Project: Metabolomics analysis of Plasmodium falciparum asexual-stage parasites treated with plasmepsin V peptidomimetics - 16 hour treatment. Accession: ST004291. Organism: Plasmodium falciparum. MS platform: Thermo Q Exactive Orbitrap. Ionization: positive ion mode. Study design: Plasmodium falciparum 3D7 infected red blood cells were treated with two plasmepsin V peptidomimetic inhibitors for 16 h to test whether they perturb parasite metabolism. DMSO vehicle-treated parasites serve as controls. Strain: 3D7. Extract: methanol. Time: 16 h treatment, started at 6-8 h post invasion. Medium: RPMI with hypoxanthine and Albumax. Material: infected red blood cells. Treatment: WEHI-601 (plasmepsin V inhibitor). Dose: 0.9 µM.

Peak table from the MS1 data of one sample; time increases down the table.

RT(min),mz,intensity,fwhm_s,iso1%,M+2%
0.08,499.404,4.3e4,12,-,-
0.17,517.865,4.4e4,9,-,-
0.17,342.265,3.4e4,16,-,-
0.20,453.395,3.4e4,14,-,-
0.21,1137.740,3.4e4,10,-,-
0.23,1147.728,4.7e4,31,-,-
0.23,854.291,3.8e4,13,-,-
0.36,128.943,3.2e4,17,-,-
0.39,633.849,4.5e4,6,-,-
0.41,760.791,4.4e4,10,-,-
0.41,1263.211,3.2e4,6,-,-
0.46,1095.742,3.8e4,4,-,-
0.47,815.697,3.3e4,14,-,-
0.50,128.963,3.5e4,8,-,-
0.52,227.199,4.7e4,12,-,-
0.54,1011.766,4.3e4,7,-,-
0.54,832.812,3.7e4,17,-,-
0.54,230.248,3.6e4,11,-,-
0.55,696.817,4.6e4,21,-,-
0.57,1125.746,4.7e4,5,-,-
0.57,1200.711,4.5e4,6,-,-
0.57,340.189,4.1e4,10,-,-
0.57,227.137,3.3e4,7,-,-
0.59,664.348,4.6e4,7,-,-
0.62,128.963,3.7e4,7,-,-
0.63,128.943,3.7e4,32,-,-
0.65,928.755,3.8e4,15,-,-
0.67,453.410,5.1e4,34,-,-
0.67,227.199,4.7e4,9,-,-
0.68,239.127,3.4e4,8,-,-
0.71,675.338,4.1e4,10,-,-
0.71,196.133,3.4e4,6,-,-
0.71,497.306,3.3e4,23,-,-
0.73,331.254,1.6e5,214,-,-
0.75,302.565,4.1e4,4,-,-
0.75,665.819,3.4e4,11,-,-
0.83,958.784,3.4e4,8,-,-
0.84,495.882,4.2e4,13,-,-
0.84,340.338,4.2e4,6,-,-
0.86,539.847,4.5e4,22,-,-
0.89,759.821,4.0e4,12,-,-
0.89,916.293,3.8e4,7,-,-
0.89,300.204,3.6e4,12,-,-
0.91,340.302,5.9e4,58,-,-
0.91,435.855,4.3e4,32,-,-
0.92,948.767,6.8e4,9,-,-
0.92,128.963,3.3e4,5,-,-
0.97,128.963,3.4e4,5,-,-
1.02,495.882,5.9e4,5,-,-
1.02,227.199,5.5e4,8,-,-
1.04,1011.265,4.4e4,20,-,-
1.07,801.311,4.6e4,19,-,-
1.07,173.080,4.0e4,16,-,-
1.07,389.812,3.3e4,11,-,-
1.09,927.284,5.1e4,5,73,-
1.09,128.971,3.6e4,8,-,-
1.10,790.321,6.3e4,10,-,-
1.10,158.154,3.9e4,11,-,-
1.10,1262.712,3.9e4,4,-,-
1.10,241.154,3.7e4,10,-,-
1.10,622.357,3.7e4,15,-,-
1.10,352.754,3.6e4,12,-,-
1.10,231.185,3.3e4,14,-,-
1.12,195.065,4.1e4,10,-,-
1.12,340.203,3.8e4,22,-,-
1.12,969.775,3.5e4,8,-,-
1.13,128.943,3.8e4,7,-,-
1.13,844.775,3.8e4,13,-,-
1.13,549.869,3.6e4,4,-,-
1.15,854.294,4.8e4,7,-,-
1.15,444.874,4.1e4,8,-,-
1.15,791.792,3.9e4,27,-,-
1.17,1273.701,3.4e4,30,-,-
1.17,1012.737,3.2e4,13,-,-
1.20,528.855,4.2e4,6,-,-
1.21,128.963,3.6e4,8,-,-
1.21,185.042,3.2e4,13,-,-
1.23,1011.764,3.6e4,9,-,-
1.25,959.756,3.4e4,8,-,-
1.25,782.773,3.4e4,10,-,-
1.25,340.191,3.3e4,20,-,-
1.26,348.773,3.5e4,15,-,-
1.36,539.847,4.5e4,9,-,-
1.37,528.854,3.7e4,14,-,-
1.39,495.882,5.2e4,8,-,-
1.39,497.855,4.6e4,4,-,-
1.39,728.320,3.4e4,18,-,-
1.41,700.625,3.8e4,6,-,-
1.42,244.263,3.3e4,8,-,-
1.44,1096.718,3.5e4,14,-,-
1.45,717.330,4.1e4,13,-,-
1.45,1180.703,3.7e4,13,-,-
1.47,128.943,4.3e4,7,-,-
1.49,343.306,6.1e4,7,17,-
1.49,227.151,4.1e4,14,-,-
1.50,227.199,4.9e4,12,-,-
1.50,969.274,3.7e4,10,-,-
1.52,927.786,4.1e4,6,-,-
1.52,664.347,3.4e4,7,-,-
1.52,1125.744,3.4e4,21,-,-
1.52,912.785,3.3e4,7,-,-
1.54,128.962,4.1e4,20,-,-
1.55,1004.094,3.6e4,6,-,-
1.57,235.921,4.3e4,33,-,-
1.57,1273.700,4.2e4,14,-,-
1.58,453.394,3.7e4,6,-,-
1.62,173.080,4.4e4,14,-,-
1.62,499.827,3.9e4,12,-,-
1.62,128.963,3.8e4,17,-,-
1.65,1012.733,4.4e4,5,-,-
1.65,193.142,3.3e4,12,-,-
1.66,927.284,5.4e4,11,-,-
1.66,128.944,3.7e4,14,-,-
1.68,340.225,6.9e4,32,-,-
1.68,1231.708,4.0e4,25,-,-
1.68,340.203,3.7e4,47,-,-
1.68,1000.274,3.7e4,10,-,-
1.70,340.191,4.0e4,23,-,-
1.71,495.882,4.5e4,7,-,-
1.71,435.854,3.9e4,7,-,-
1.73,528.855,5.4e4,6,-,-
1.74,885.795,5.4e4,23,-,-
1.74,199.169,4.8e4,10,-,-
1.78,717.329,3.6e4,8,-,-
1.79,1262.709,4.3e4,19,-,-
1.79,497.855,3.4e4,11,-,-
1.81,1200.716,3.9e4,14,-,-
1.81,706.340,3.9e4,10,-,-
1.82,759.319,4.2e4,16,-,-
1.82,227.199,4.1e4,9,-,-
1.84,874.301,5.0e4,13,-,-
1.87,1116.731,4.5e4,16,-,-
1.87,1147.724,4.0e4,4,-,-
1.87,389.811,3.4e4,8,-,-
1.90,749.798,3.8e4,9,-,-
1.94,348.773,4.2e4,15,-,-
1.94,128.963,3.9e4,7,-,-
1.97,917.763,4.4e4,4,-,-
1.98,801.311,5.8e4,9,-,-
1.98,128.943,4.3e4,7,-,-
1.98,227.152,3.5e4,9,-,-
1.98,389.812,3.2e4,5,-,-
2.00,698.790,5.7e4,23,-,-
2.02,275.913,4.0e4,7,-,-
2.03,844.773,3.9e4,18,-,-
2.05,475.873,6.1e4,6,-,-
2.05,317.172,4.1e4,7,-,-
2.06,453.409,5.3e4,11,-,-
2.06,227.199,5.0e4,11,-,-
2.06,1242.699,4.2e4,8,-,-
2.06,128.963,3.9e4,15,-,-
2.06,340.191,3.6e4,6,-,-
2.08,969.776,5.2e4,11,-,-
2.08,1158.720,4.6e4,16,-,-
2.08,452.359,3.9e4,15,-,-
2.13,843.301,6.1e4,39,-,-
2.14,780.799,5.0e4,17,-,-
2.14,790.320,4.3e4,15,-,-
2.14,124.087,3.8e4,19,-,-
2.14,707.809,3.7e4,12,-,-
2.14,1053.758,3.4e4,7,-,-
2.16,696.815,5.3e4,5,-,-
2.18,979.766,9.8e4,21,-,-
2.19,239.089,4.8e4,9,-,-
2.19,948.767,4.7e4,15,-,-
2.19,340.314,3.6e4,17,-,-
2.21,499.826,4.2e4,11,-,-
2.21,132.965,3.6e4,5,-,-
2.21,227.152,3.6e4,7,-,-
2.22,342.264,3.8e4,14,-,-
2.22,183.101,3.3e4,8,-,-
2.24,251.164,5.8e4,11,-,-
2.24,1011.265,5.0e4,16,-,-
2.24,163.075,3.7e4,5,-,-
2.26,1074.736,7.5e4,11,-,-
2.26,340.302,5.4e4,36,-,-
2.27,717.330,3.9e4,12,-,-
2.29,790.319,5.1e4,6,-,-
2.29,1095.744,3.5e4,16,-,-
2.29,241.154,3.2e4,10,-,-
2.32,398.884,6.1e4,140,-,-
2.32,612.835,5.4e4,25,-,-
2.32,623.828,4.2e4,6,-,-
2.32,128.962,4.2e4,16,-,-
2.32,1054.740,3.5e4,6,-,-
2.32,236.922,3.3e4,7,-,-
2.34,698.795,4.5e4,16,-,-
2.35,128.943,4.3e4,24,-,-
2.37,581.836,4.3e4,13,-,-
2.37,173.080,3.9e4,16,-,-
2.37,969.274,3.3e4,6,-,-
2.39,495.882,4.5e4,29,-,-
2.39,212.033,3.4e4,11,-,-
2.40,103.955,3.3e4,7,-,-
2.47,1063.748,5.4e4,24,-,-
2.47,348.773,3.3e4,12,-,-
2.48,782.773,4.1e4,13,-,-
2.50,272.233,3.4e4,6,-,-
2.50,875.774,3.3e4,10,-,-
2.51,453.277,5.7e4,73,-,-
2.51,723.472,4.1e4,5,-,-
2.51,497.306,3.8e4,44,-,-
2.51,393.311,3.5e4,22,-,-
2.51,319.903,3.4e4,7,-,-
2.53,227.199,4.8e4,18,-,-
2.55,780.801,5.7e4,10,-,-
2.55,517.865,3.8e4,6,-,-
2.56,506.873,6.4e4,12,-,-
2.56,1032.752,5.8e4,5,-,-
2.56,453.410,5.1e4,13,-,-
2.56,128.963,4.7e4,13,-,-
2.58,1125.746,4.4e4,18,-,-
2.59,581.837,3.7e4,6,-,-
2.59,294.206,3.3e4,12,-,-
2.63,128.967,3.4e4,5,-,-
2.63,916.294,3.4e4,16,-,-
2.64,1147.730,5.3e4,8,-,-
2.66,251.164,7.2e4,43,-,-
2.66,405.198,7.2e4,160,-,-
2.66,373.233,5.6e4,34,-,-
2.66,864.784,5.0e4,21,-,-
2.67,854.292,3.9e4,10,-,-
2.71,177.091,4.7e4,11,-,-
2.71,185.042,4.5e4,17,-,-
2.71,340.191,3.5e4,13,-,-
2.74,173.080,3.4e4,23,-,-
2.74,833.784,3.4e4,25,-,-
2.75,633.849,4.4e4,32,-,-
2.75,497.855,4.0e4,16,-,-
2.75,728.319,3.4e4,5,-,-
2.77,1083.756,5.9e4,7,-,-
2.77,1125.741,3.9e4,8,-,-
2.77,1095.741,3.4e4,7,-,-
2.77,231.185,3.4e4,11,-,-
2.79,782.772,4.2e4,13,-,-
2.79,128.943,3.9e4,26,-,-
2.80,128.961,3.8e4,21,-,-
2.80,748.328,3.7e4,11,-,-
2.83,938.272,3.5e4,8,-,-
2.85,340.302,6.0e4,14,-,-
2.85,227.199,5.0e4,16,-,-
2.85,686.328,3.7e4,7,-,-
2.85,444.874,3.4e4,22,-,-
2.87,1158.720,4.4e4,16,-,-
2.87,623.827,3.6e4,7,-,-
2.88,435.854,4.7e4,11,-,-
2.88,128.935,3.9e4,7,-,-
2.88,707.810,3.9e4,12,-,-
2.88,195.065,3.8e4,24,-,-
2.88,611.866,3.2e4,6,-,-
2.90,297.921,4.3e4,35,-,-
2.90,227.151,4.1e4,30,-,-
2.90,633.347,3.5e4,15,-,-
2.90,435.332,3.5e4,12,-,-
2.90,341.885,3.4e4,19,-,-
2.91,527.886,5.1e4,9,-,-
2.91,128.943,4.6e4,8,-,-
2.93,885.292,7.1e4,13,71,-
2.93,1125.745,4.2e4,6,-,-
2.93,675.338,4.0e4,9,66,-
2.95,169.949,3.8e4,11,-,-
2.96,227.137,3.7e4,6,-,-
2.96,1273.700,3.3e4,8,-,-
2.98,343.305,5.5e4,16,-,-
2.99,340.302,5.3e4,18,-,-
2.99,340.327,4.0e4,7,-,-
3.01,128.963,4.5e4,38,-,-
3.01,517.865,4.4e4,13,-,-
3.01,128.973,4.1e4,16,-,-
3.03,539.847,3.5e4,24,-,-
3.04,128.943,4.6e4,6,-,-
3.04,227.151,3.8e4,5,-,-
3.06,581.837,4.0e4,31,-,-
3.06,623.827,3.8e4,8,-,-
3.06,387.248,3.2e4,9,-,-
3.08,658.773,1.1e5,208,-,-
3.09,759.320,5.0e4,40,-,-
3.09,801.311,4.4e4,12,-,-
3.09,1011.764,3.6e4,11,-,-
3.09,804.754,3.2e4,12,-,-
3.11,1200.715,4.5e4,10,-,-
3.12,235.921,5.3e4,77,-,-
3.12,495.882,4.3e4,29,-,-
3.14,128.963,4.2e4,22,-,-
3.14,528.855,3.8e4,27,-,-
3.14,665.818,3.7e4,8,-,-
3.15,362.742,8.1e4,52,-,-
3.15,592.800,7.4e4,29,-,-
3.15,227.199,4.7e4,14,-,-
3.15,928.755,4.2e4,21,-,-
3.15,874.302,3.5e4,6,-,-
3.15,196.133,3.3e4,5,-,-
3.17,698.789,5.3e4,42,-,-
3.17,760.790,4.9e4,26,-,-
3.17,132.965,3.9e4,12,-,-
3.17,381.904,3.8e4,5,-,-
3.17,1190.224,3.3e4,5,-,-
3.19,456.351,5.1e4,8,-,-
3.19,1083.754,4.6e4,12,-,-
3.19,165.113,3.7e4,14,-,-
3.20,358.892,1.5e5,206,-,-
3.20,1158.723,5.1e4,7,-,-
3.20,790.319,4.5e4,19,-,-
3.20,340.315,3.5e4,20,-,-
3.20,319.904,3.3e4,8,-,-
3.20,916.293,3.2e4,15,-,-
3.22,128.943,4.4e4,25,-,-
3.22,927.783,4.2e4,16,-,-
3.23,592.831,7.3e4,18,-,-
3.23,227.152,4.4e4,18,-,-
3.23,329.005,4.4e4,45,-,-
3.23,297.921,3.9e4,7,-,-
3.25,969.274,5.3e4,8,-,-
3.25,349.265,5.2e4,6,30,-
3.25,207.124,4.4e4,23,-,-
3.27,948.765,5.2e4,10,-,-
3.27,186.124,3.6e4,17,-,-
3.27,1231.712,3.4e4,6,-,-
3.27,1095.248,3.3e4,9,-,-
3.28,128.968,4.7e4,12,-,-
3.28,128.935,3.7e4,8,-,-
3.30,782.774,4.4e4,11,-,-
3.30,435.855,4.2e4,11,-,-
3.30,633.347,3.7e4,6,-,-
3.30,227.212,3.6e4,10,-,-
3.30,833.781,3.3e4,8,-,-
3.32,614.809,6.1e4,92,-,-
3.32,466.844,5.9e4,9,-,-
3.32,885.291,4.2e4,13,-,-
3.32,1137.738,3.3e4,11,-,-
3.33,927.284,5.2e4,10,-,-
3.33,130.159,4.1e4,32,-,-
3.33,1167.737,3.6e4,9,-,-
3.33,121.072,3.5e4,15,-,-
3.33,256.059,3.3e4,15,-,-
3.35,208.938,8.1e4,53,-,-
3.35,475.873,4.1e4,12,-,-
3.35,1001.747,3.6e4,8,-,-
3.36,801.813,5.5e4,12,-,-
3.36,623.828,3.4e4,10,-,-
3.36,1179.731,3.3e4,8,-,-
3.38,130.958,5.2e4,121,-,-
3.38,151.032,4.6e4,25,-,-
3.38,1273.704,4.5e4,9,-,-
3.40,413.288,4.8e4,20,-,-
3.40,163.075,3.2e4,7,-,-
3.41,780.801,4.7e4,15,-,-
3.41,329.005,3.8e4,9,-,-
3.43,696.816,5.9e4,20,-,-
3.44,199.169,5.4e4,16,-,-
3.44,227.199,4.7e4,9,-,-
3.44,241.154,4.0e4,8,-,-
3.46,124.087,4.1e4,6,-,-
3.46,352.754,4.0e4,11,-,-
3.46,1011.269,3.8e4,4,-,-
3.49,128.963,3.9e4,10,-,-
3.52,703.498,5.5e4,30,-,-
3.52,796.516,4.0e4,7,-,-
3.54,769.479,1.0e5,10,-,-
3.55,741.444,7.3e4,11,-,-
3.55,821.523,6.5e4,8,-,-
3.55,725.510,6.3e4,8,-,-
3.55,1009.740,5.0e4,6,-,-
3.57,902.487,2.3e5,13,73,-
3.57,984.452,1.2e5,10,51,-
3.57,383.217,8.7e4,12,-,-
3.57,819.511,6.8e4,7,-,-
3.57,942.480,6.1e4,6,-,-
3.57,871.590,5.9e4,5,-,-
3.57,95.391,4.9e4,4,-,-
3.59,854.488,2.1e5,12,61,-
3.59,771.511,1.5e5,11,-,-
3.59,745.475,1.3e5,7,-,-
3.59,723.491,1.1e5,9,-,-
3.59,986.466,1.0e5,12,55,-
3.59,793.494,8.7e4,7,-,-
3.59,1046.452,8.6e4,7,-,-
3.59,886.548,8.5e4,10,-,-
3.59,193.095,8.0e4,6,-,-
3.59,964.478,6.7e4,5,-,-
3.59,576.505,6.7e4,6,-,-
3.59,276.195,6.7e4,6,-,-
3.59,743.463,6.1e4,13,-,-
3.59,90.058,5.5e4,4,-,-
3.60,627.530,2.4e5,8,-,-
3.60,962.470,2.3e5,14,-,-
3.60,213.099,1.7e5,18,-,-
3.60,747.492,1.6e5,9,57,-
3.60,95.167,8.8e4,11,-,-
3.60,876.472,8.5e4,9,-,-
3.60,795.510,7.6e4,8,-,-
3.60,932.530,6.1e4,7,-,-
3.60,93.284,4.1e4,6,-,-
3.62,826.557,3.0e5,12,61,-
3.62,92.949,2.6e5,11,-,-
3.62,884.535,2.5e5,10,73,-
3.62,1004.785,2.4e5,9,57,-
3.62,1030.801,1.8e5,8,72,-
3.62,904.500,1.7e5,13,54,-
3.62,93.060,1.4e5,7,-,-
